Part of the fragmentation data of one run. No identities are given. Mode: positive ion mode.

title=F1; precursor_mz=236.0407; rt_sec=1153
peak	Ion m/z	Relative
1	87.9507	16
2	91.0511	16
3	97.0080	24
4	106.9895	37
5	117.9620	16
6	120.9568	19
7	125.0056	82
8	125.0244	16
9	133.9736	18
10	134.9731	16
11	135.9691	30
12	136.9526	17
13	148.9905	38
14	152.9984	100
15	153.9612	25
16	175.0189	19
17	176.9819	95
18	193.0302	58
19	194.9889	19
20	194.9996	16
21	195.0202	27
22	219.0324	19

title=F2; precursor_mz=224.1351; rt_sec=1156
peak	Ion m/z	Relative
1	79.0522	20
2	90.9694	9
3	91.0549	84
4	91.1008	13
5	92.0618	15
6	93.0712	60
7	94.0717	10
8	95.0497	10
9	103.0621	12
10	121.0656	38
11	125.0038	10
12	126.0037	11
13	134.9055	11
14	135.0430	26
15	136.9526	12
16	149.0219	25
17	153.9584	10
18	165.0559	100
19	165.0811	17
20	165.1053	14
21	185.0237	11
22	211.9273	12

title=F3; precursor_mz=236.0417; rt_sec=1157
peak	Ion m/z	Relative
1	90.9475	12
2	91.0497	14
3	97.0255	11
4	106.9928	17
5	120.9619	12
6	125.0047	56
7	128.9522	12
8	136.9534	32
9	136.9705	13
10	150.9851	11
11	151.9667	11
12	161.9838	22
13	164.9795	11
14	175.0503	12
15	176.9492	11
16	176.9855	100
17	179.9922	12
18	193.0265	60
19	194.9975	34
20	206.9692	11
21	225.0701	21
22	229.9214	11

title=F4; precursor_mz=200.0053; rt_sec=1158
peak	Ion m/z	Relative
1	84.9606	100
2	89.9400	21
3	106.9935	21
4	113.9633	36
5	113.9842	21
6	121.0293	25
7	127.0523	20
8	131.9711	66
9	132.9617	24
10	132.9936	25
11	134.9731	23
12	136.9535	32
13	138.9682	21
14	148.9754	21
15	148.9876	48
16	155.9899	20
17	159.9703	96
18	163.9978	20
19	167.0030	21
20	171.0791	25
21	176.9870	30
22	177.9810	21

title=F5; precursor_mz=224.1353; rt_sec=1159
peak	Ion m/z	Relative
1	90.0489	12
2	91.0547	60
3	93.0698	98
4	94.0717	26
5	97.0089	12
6	103.0513	14
7	113.9858	13
8	119.0485	13
9	120.0612	29
10	121.0661	82
11	132.9673	15
12	152.9969	12
13	161.0840	13
14	164.8399	12
15	165.0542	100
16	165.0659	50
17	165.0857	14
18	190.0148	13
19	198.1029	16
20	204.9458	14
21	205.9420	15
22	222.1084	12

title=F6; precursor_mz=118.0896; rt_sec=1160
peak	Ion m/z	Relative
1	105.0390	10
2	107.0188	12
3	111.9714	9
4	111.9844	9
5	118.0857	100

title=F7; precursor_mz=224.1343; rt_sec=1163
peak	Ion m/z	Relative
1	77.0379	5
2	78.0476	6
3	91.0546	44
4	93.0709	75
5	93.1091	5
6	94.0406	8
7	97.0255	8
8	102.0498	7
9	103.0590	7
10	119.0552	7
11	121.0656	18
12	135.0460	10
13	136.9436	8
14	153.0158	7
15	156.0033	5
16	158.0000	7
17	165.0558	100
18	165.0827	13
19	174.9977	6
20	179.9807	14
21	182.9141	8
22	195.0038	7

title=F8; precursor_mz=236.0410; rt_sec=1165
peak	Ion m/z	Relative
1	117.9585	25
2	120.0393	14
3	125.0021	41
4	135.9673	46
5	139.0169	14
6	139.0277	17
7	152.9944	55
8	153.9945	13
9	159.9663	23
10	167.0188	16
11	167.0555	26
12	175.0197	75
13	176.9831	100
14	177.1203	15
15	179.0014	37
16	184.9279	16
17	193.0227	59
18	193.0485	15
19	194.9958	31
20	195.0167	15
21	200.0035	15
22	204.9699	14

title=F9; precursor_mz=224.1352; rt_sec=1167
peak	Ion m/z	Relative
1	77.0382	33
2	78.0517	11
3	80.0538	9
4	91.0541	10
5	92.0559	8
6	93.0711	51
7	95.0587	11
8	96.0523	11
9	99.0520	10
10	102.0421	8
11	102.9705	9
12	103.0546	37
13	119.0488	27
14	121.0628	25
15	130.9083	8
16	132.9567	9
17	165.0551	100
18	166.0589	22
19	167.0584	11
20	181.0288	10
21	189.1274	8
22	215.9396	10

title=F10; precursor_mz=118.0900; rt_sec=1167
peak	Ion m/z	Relative
1	74.0458	25
2	88.0382	100
3	99.9529	78
4	102.9487	67
5	103.0559	78

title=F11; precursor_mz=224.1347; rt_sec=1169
peak	Ion m/z	Relative
1	77.0393	11
2	79.0570	11
3	91.0556	77
4	91.0651	22
5	93.0676	100
6	95.0482	13
7	95.0647	13
8	119.0474	28
9	121.0654	18
10	121.0781	12
11	122.0350	20
12	122.0681	20
13	129.0461	10
14	136.9633	11
15	155.9899	11
16	163.0601	15
17	165.0586	68
18	165.0713	18
19	166.0584	24
20	171.0330	12
21	178.1342	11
22	214.9846	13

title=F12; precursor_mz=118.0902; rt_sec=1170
peak	Ion m/z	Relative
1	77.9313	20
2	91.0351	97
3	111.9876	100
4	115.0063	90

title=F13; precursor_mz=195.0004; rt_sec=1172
peak	Ion m/z	Relative
1	102.9456	10
2	107.0521	25
3	132.9620	11
4	135.0086	10
5	135.0443	100
6	135.0620	16
7	138.0704	41
8	138.0853	12
9	140.1509	5
10	149.1137	3
11	150.8572	5
12	165.9424	4
13	173.9482	13
14	175.0584	5
15	181.0720	13
16	193.1038	17

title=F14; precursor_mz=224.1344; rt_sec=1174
peak	Ion m/z	Relative
1	79.0543	7
2	91.0532	26
3	93.0719	37
4	93.0928	5
5	94.0732	6
6	102.0436	6
7	105.0453	6
8	121.0622	26
9	122.0689	7
10	123.9415	7
11	139.0331	7
12	143.9770	5
13	158.9751	5
14	162.9038	6
15	165.0531	100
16	165.0798	6
17	166.0627	10
18	169.0787	7
19	177.0510	6
20	179.0528	7
21	191.0628	5
22	222.1130	6

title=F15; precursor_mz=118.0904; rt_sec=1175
peak	Ion m/z	Relative
1	113.8387	92
2	115.9670	100
3	116.0412	88

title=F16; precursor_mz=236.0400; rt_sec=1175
peak	Ion m/z	Relative
1	118.0784	18
2	125.0034	50
3	134.9837	17
4	135.9655	29
5	135.9751	43
6	143.9733	19
7	149.9673	15
8	162.9995	16
9	167.0505	15
10	171.0090	19
11	175.0422	19
12	176.0401	18
13	176.9715	17
14	176.9887	100
15	177.0071	36
16	193.0038	19
17	193.0279	58
18	193.0443	17
19	194.9963	36
20	198.0361	16
21	201.0038	36
22	225.9094	16

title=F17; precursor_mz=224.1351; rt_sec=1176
peak	Ion m/z	Relative
1	91.0518	23
2	91.0598	15
3	93.0726	18
4	95.0467	5
5	97.0059	4
6	119.0518	4
7	120.0695	5
8	121.0634	19
9	122.0689	4
10	122.0790	5
11	130.9591	5
12	135.9672	5
13	151.1130	4
14	152.9666	5
15	165.0548	100
16	165.0758	4
17	166.0546	9
18	176.0015	5
19	180.9809	6
20	196.9755	4
21	202.9673	6
22	216.9688	5

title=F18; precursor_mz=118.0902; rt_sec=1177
peak	Ion m/z	Relative
1	72.0545	14
2	87.8932	21
3	92.9496	49
4	93.0899	100
5	96.0328	72
6	98.9941	72
7	112.0313	56

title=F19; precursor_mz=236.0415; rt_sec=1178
peak	Ion m/z	Relative
1	78.9999	12
2	106.9938	24
3	107.0030	17
4	107.9743	15
5	118.9416	12
6	125.0032	92
7	125.0152	19
8	134.0126	12
9	135.9440	16
10	137.0852	12
11	139.9751	13
12	144.9724	13
13	148.0296	12
14	148.9863	49
15	153.9573	34
16	161.9848	12
17	175.0422	12
18	176.9841	100
19	178.0117	14
20	193.0274	63
21	211.0390	17
22	223.8984	12

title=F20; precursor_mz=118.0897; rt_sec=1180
peak	Ion m/z	Relative
1	91.0555	8
2	96.1063	12
3	103.0233	11
4	105.0374	9
5	118.0876	100

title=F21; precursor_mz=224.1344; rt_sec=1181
peak	Ion m/z	Relative
1	79.0516	6
2	91.0534	49
3	92.0692	6
4	93.0702	44
5	107.1075	7
6	118.0418	5
7	118.9717	5
8	119.0529	10
9	120.8340	4
10	121.0631	33
11	122.0739	9
12	134.0994	9
13	157.9865	8
14	163.0152	5
15	165.0538	100
16	165.0935	4
17	169.0349	7
18	172.9945	8
19	178.9893	8
20	186.9359	7
21	199.0455	5
22	222.1039	6

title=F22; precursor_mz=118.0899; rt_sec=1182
peak	Ion m/z	Relative
1	91.0511	5
2	105.0374	6
3	111.9811	7
4	115.0572	6
5	118.0865	100

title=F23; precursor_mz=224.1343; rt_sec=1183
peak	Ion m/z	Relative
1	77.0406	7
2	79.0529	8
3	88.0354	8
4	91.0534	85
5	93.0691	68
6	94.0435	8
7	94.0732	9
8	95.0826	7
9	116.9118	7
10	121.0661	35
11	121.0865	10
12	122.0705	8
13	122.1179	8
14	123.1163	7
15	152.0856	9
16	157.0010	8
17	165.0554	100
18	169.0488	7
19	178.1257	9
20	185.9368	9
21	188.9506	7
22	203.9062	8

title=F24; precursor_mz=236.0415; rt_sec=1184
peak	Ion m/z	Relative
1	79.0121	18
2	95.0930	17
3	106.9894	30
4	113.9642	19
5	125.0037	100
6	132.9797	16
7	135.9655	17
8	139.0169	17
9	143.0127	27
10	148.9847	17
11	148.9959	20
12	152.9996	22
13	153.9525	30
14	165.0345	18
15	167.0544	16
16	170.0474	18
17	176.9836	82
18	183.0176	18
19	193.0208	30
20	194.9961	40
21	195.0081	20
22	220.1507	19

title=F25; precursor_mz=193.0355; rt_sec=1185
peak	Ion m/z	Relative
1	75.0781	4
2	83.9642	17
3	95.0542	17
4	105.0923	7
5	106.9840	20
6	107.0507	100
7	108.1445	5
8	109.0283	13
9	116.9632	12
10	125.0027	31
11	131.0484	20
12	135.0440	99
13	136.0494	17
14	136.9561	19
15	147.9700	16
16	166.9951	14
17	167.9519	17

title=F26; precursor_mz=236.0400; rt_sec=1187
peak	Ion m/z	Relative
1	97.0089	18
2	107.9488	14
3	118.9483	20
4	118.9683	17
5	125.0066	70
6	135.9499	28
7	135.9762	16
8	148.9915	39
9	152.9933	32
10	153.0158	15
11	159.1103	19
12	162.9682	28
13	164.0213	16
14	175.0189	49
15	176.9867	100
16	177.0082	19
17	179.0999	16
18	183.9113	19
19	193.0289	75
20	200.0034	19
21	207.9967	15
22	211.0279	15

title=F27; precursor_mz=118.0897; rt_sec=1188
peak	Ion m/z	Relative
1	102.0544	95
2	105.0359	87
3	106.9428	53
4	108.0490	74
5	112.0459	100

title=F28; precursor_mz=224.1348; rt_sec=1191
peak	Ion m/z	Relative
1	77.0446	5
2	79.0529	6
3	89.0379	7
4	91.0533	60
5	93.0687	28
6	104.9464	10
7	110.0585	6
8	118.0368	6
9	121.0662	61
10	142.9721	6
11	155.0868	6
12	159.9707	7
13	165.0556	100
14	165.2115	5
15	166.0627	6
16	166.0804	8
17	178.1199	6
18	178.1567	6
19	182.9389	5
20	197.1753	7
21	199.9948	5
22	206.1221	5

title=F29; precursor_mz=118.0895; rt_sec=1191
peak	Ion m/z	Relative
1	70.7854	2
2	94.2306	7
3	95.0676	4
4	100.6827	4
5	103.0652	10
6	118.0860	100

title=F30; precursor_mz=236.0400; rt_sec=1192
peak	Ion m/z	Relative
1	118.9817	11
2	125.0025	93
3	125.9667	24
4	126.9712	11
5	132.9979	13
6	139.0331	10
7	144.1203	11
8	146.9402	13
9	152.9968	37
10	153.9537	19
11	159.9901	12
12	160.9772	11
13	165.0227	11
14	167.9698	12
15	169.0548	11
16	175.0209	41
17	176.0360	17
18	176.9843	100
19	193.0283	38
20	194.0324	11
21	194.9953	11
22	219.0482	11

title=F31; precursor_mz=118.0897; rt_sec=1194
peak	Ion m/z	Relative
1	88.9079	10
2	91.0540	12
3	96.1228	14
4	102.9239	8
5	103.9389	12
6	105.0155	13
7	114.0430	14
8	118.0869	100

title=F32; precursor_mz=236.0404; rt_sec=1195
peak	Ion m/z	Relative
1	97.0059	28
2	105.0719	14
3	106.9900	28
4	117.9619	14
5	125.0041	83
6	134.9908	14
7	135.9637	14
8	136.9535	29
9	139.0512	15
10	153.0000	30
11	153.0139	13
12	153.9586	17
13	153.9812	16
14	158.9760	17
15	174.9835	14
16	176.9870	100
17	193.0292	71
18	193.9855	14
19	194.0153	15
20	194.9938	65
21	207.1233	14
22	219.8783	14

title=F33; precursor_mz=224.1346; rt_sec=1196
peak	Ion m/z	Relative
1	79.0543	11
2	89.0407	10
3	91.0533	52
4	93.0713	76
5	95.0497	9
6	100.9533	12
7	102.0498	12
8	103.0466	10
9	105.0421	9
10	107.0481	20
11	118.0368	9
12	119.0618	8
13	120.0594	9
14	121.0664	41
15	125.0055	10
16	139.0403	8
17	150.9663	9
18	165.0556	100
19	165.0728	16
20	166.0607	23
21	196.9733	10
22	222.1081	12

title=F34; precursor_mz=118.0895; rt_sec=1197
peak	Ion m/z	Relative
1	77.9786	2
2	90.8599	8
3	91.0526	10
4	105.0453	13
5	113.9645	3
6	118.0867	100

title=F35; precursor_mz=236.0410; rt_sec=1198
peak	Ion m/z	Relative
1	91.0540	16
2	97.0082	23
3	106.9982	15
4	117.9586	14
5	125.0024	100
6	135.9565	17
7	135.9708	27
8	152.9969	32
9	153.0112	17
10	153.9599	34
11	167.0188	15
12	167.0623	18
13	174.9895	17
14	176.9855	97
15	179.9696	16
16	193.0303	74
17	194.9568	15
18	201.9153	16
19	204.0067	16
20	214.8948	16
21	219.0287	22
22	226.8906	15

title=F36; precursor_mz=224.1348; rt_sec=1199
peak	Ion m/z	Relative
1	77.0393	9
2	89.0436	8
3	91.0521	38
4	91.0596	21
5	92.0580	13
6	93.0684	52
7	94.0762	6
8	94.0866	8
9	103.0565	13
10	107.0520	9
11	118.9455	11
12	121.0649	64
13	122.0689	7
14	132.9673	8
15	148.0203	7
16	149.0173	18
17	159.9939	6
18	161.9712	9
19	163.0484	7
20	165.0539	100
21	167.0188	7
22	222.1130	7

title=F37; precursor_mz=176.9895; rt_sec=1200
peak	Ion m/z	Relative
1	92.9054	28
2	95.0393	23
3	96.9712	22
4	106.9744	28
5	118.0634	19
6	120.9821	19
7	122.9703	24
8	125.0004	21
9	125.9693	23
10	132.9938	44
11	135.9672	19
12	137.0391	100
13	137.0484	40
14	143.1369	13
15	147.0088	17
16	148.9959	24
17	160.0559	30
18	163.0015	25
19	167.0267	31

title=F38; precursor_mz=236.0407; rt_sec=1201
peak	Ion m/z	Relative
1	97.0104	15
2	105.0327	12
3	106.9910	37
4	125.0022	87
5	131.0502	14
6	134.9606	13
7	135.9672	28
8	145.0277	15
9	152.9950	13
10	153.9527	13
11	170.0075	14
12	174.9652	15
13	175.0179	18
14	176.9865	100
15	177.9790	14
16	179.0021	27
17	179.0323	18
18	193.0288	27
19	194.9981	25
20	201.9370	14
21	207.0837	13
22	219.0324	27

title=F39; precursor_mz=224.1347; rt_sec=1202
peak	Ion m/z	Relative
1	79.0557	21
2	91.0534	100
3	93.0698	53
4	93.0791	23
5	94.0732	22
6	101.0240	12
7	103.0559	12
8	107.0505	12
9	119.0494	27
10	120.0544	12
11	121.0655	79
12	121.0807	21
13	122.9788	12
14	149.0239	11
15	150.9399	14
16	165.0553	72
17	165.0758	14
18	166.0567	19
19	177.0958	11
20	178.1199	12
21	181.0329	12
22	209.0246	12

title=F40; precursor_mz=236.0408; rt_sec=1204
peak	Ion m/z	Relative
1	86.0616	15
2	95.0855	16
3	106.9927	29
4	125.0033	100
5	125.9641	17
6	135.9583	16
7	135.9744	16
8	136.9526	15
9	139.0187	17
10	143.0215	17
11	145.9676	15
12	163.0093	27
13	175.0199	17
14	176.9849	65
15	177.0019	26
16	193.0276	47
17	193.0783	17
18	193.0932	15
19	193.9833	29
20	195.0005	24
21	195.0188	15
22	196.0061	32

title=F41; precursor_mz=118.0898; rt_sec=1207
peak	Ion m/z	Relative
1	103.8984	2
2	105.0406	11
3	115.8417	3
4	118.0873	100
